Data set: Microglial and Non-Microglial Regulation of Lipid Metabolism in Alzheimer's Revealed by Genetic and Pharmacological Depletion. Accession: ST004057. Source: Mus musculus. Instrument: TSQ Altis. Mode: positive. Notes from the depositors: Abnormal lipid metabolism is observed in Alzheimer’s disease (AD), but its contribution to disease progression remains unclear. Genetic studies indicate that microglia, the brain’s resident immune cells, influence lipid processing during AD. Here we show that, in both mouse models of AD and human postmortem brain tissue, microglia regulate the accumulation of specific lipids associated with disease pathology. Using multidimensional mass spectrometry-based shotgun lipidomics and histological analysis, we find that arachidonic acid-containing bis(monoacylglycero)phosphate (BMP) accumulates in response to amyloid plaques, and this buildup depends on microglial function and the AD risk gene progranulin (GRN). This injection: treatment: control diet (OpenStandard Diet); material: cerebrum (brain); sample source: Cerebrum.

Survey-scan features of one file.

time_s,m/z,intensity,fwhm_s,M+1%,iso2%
2,225.0,4.1e5,4,-,-
2,272.2,1.7e5,4,-,-
3,188.1,5.8e5,4,-,-
3,191.0,4.3e5,4,-,-
3,293.1,4.2e5,4,-,-
3,189.0,2.9e5,5,-,-
3,409.1,1.5e5,15,-,-
3,190.0,1.3e5,5,-,-
3,382.0,6.2e4,3,-,-
4,262.1,8.5e5,4,-,-
4,479.3,1.7e5,4,-,-
4,463.2,1.4e5,8,-,-
4,586.6,1.2e5,5,60,-
4,587.3,1.1e5,13,-,-
5,277.0,3.8e5,4,14,-
5,276.1,1.1e5,4,-,-
5,486.5,3.0e4,6,-,-
5,302.1,4.5e5,5,-,-
5,496.3,3.1e5,19,-,-
5,423.2,2.0e5,5,-,-
5,522.3,1.3e5,18,-,-
5,390.1,8.2e4,25,-,-
5,562.3,8.0e4,18,-,-
5,420.2,7.1e4,15,-,-
5,425.5,6.5e4,6,-,-
5,513.9,4.5e4,4,-,-
6,163.0,1.9e6,18,-,-
6,283.1,1.7e6,15,25,-
6,211.0,6.3e5,15,-,-
6,197.0,4.1e5,18,-,-
6,325.1,3.6e5,15,-,-
6,322.1,3.6e5,15,-,-
6,177.0,3.2e5,21,-,-
6,332.2,2.7e5,14,-,-
6,181.0,2.6e5,15,-,-
6,257.0,2.6e5,13,-,-
6,304.2,2.4e5,12,-,-
6,426.2,1.4e5,12,-,-
6,375.1,1.2e5,20,-,-
6,364.1,1.0e5,5,-,-
6,512.3,8.8e4,12,-,-
6,258.1,8.7e4,13,-,-
6,546.3,8.2e4,12,-,-
6,554.3,8.0e4,7,58,-
6,456.3,7.8e4,4,-,-
6,378.2,7.7e4,11,-,-
6,453.2,7.5e4,5,-,-
6,592.3,7.2e4,5,-,-
6,588.4,7.1e4,11,-,-
6,454.2,6.2e4,9,-,-
6,573.3,6.0e4,15,-,-
6,584.3,5.8e4,14,-,-
6,156.0,5.6e4,21,-,-
6,154.0,3.2e4,5,-,-
7,182.1,4.0e6,12,-,-
7,205.0,4.4e5,10,-,-
7,510.3,2.6e5,15,-,-
7,151.0,2.3e5,14,-,-
7,384.2,2.0e5,10,-,-
7,534.3,1.8e5,4,38,-
7,226.0,1.5e5,25,-,-
7,256.2,1.4e5,12,-,-
7,538.3,1.3e5,15,-,-
7,361.1,1.1e5,16,-,-
7,314.2,1.1e5,10,-,-
7,354.2,9.3e4,11,-,-
7,216.1,8.2e4,14,-,-
7,540.2,8.1e4,7,-,-
7,580.2,7.9e4,6,-,-
7,330.1,7.9e4,14,-,-
7,432.2,7.3e4,15,-,-
7,150.1,7.1e4,13,-,-
7,537.3,6.3e4,5,-,-
7,593.3,6.0e4,25,-,-
7,583.8,4.9e4,5,-,-
7,208.1,2.8e4,13,-,-
8,183.0,1.0e6,12,-,-
8,279.0,8.6e5,16,13,-
8,214.2,6.5e5,11,-,-
8,184.0,5.4e5,5,-,-
8,547.4,3.0e5,18,-,-
8,303.1,2.6e5,18,-,-
8,429.1,2.5e5,13,41,-
8,388.2,1.1e5,11,-,-
8,471.2,1.0e5,7,-,-
8,516.3,9.1e4,10,-,-
8,469.2,8.2e4,12,-,-
8,242.1,8.0e4,13,-,-
8,450.2,8.0e4,5,-,-
8,508.2,7.4e4,10,-,-
8,354.1,7.1e4,18,-,-
8,486.3,6.7e4,12,-,-
8,517.2,6.5e4,16,-,-
8,564.4,6.0e4,9,-,-
8,578.1,5.9e4,5,-,-
8,484.2,5.5e4,12,-,-
8,492.4,3.7e4,7,-,-
9,310.1,1.6e5,16,-,-
9,313.1,1.6e5,21,-,-
9,418.2,1.2e5,10,-,-
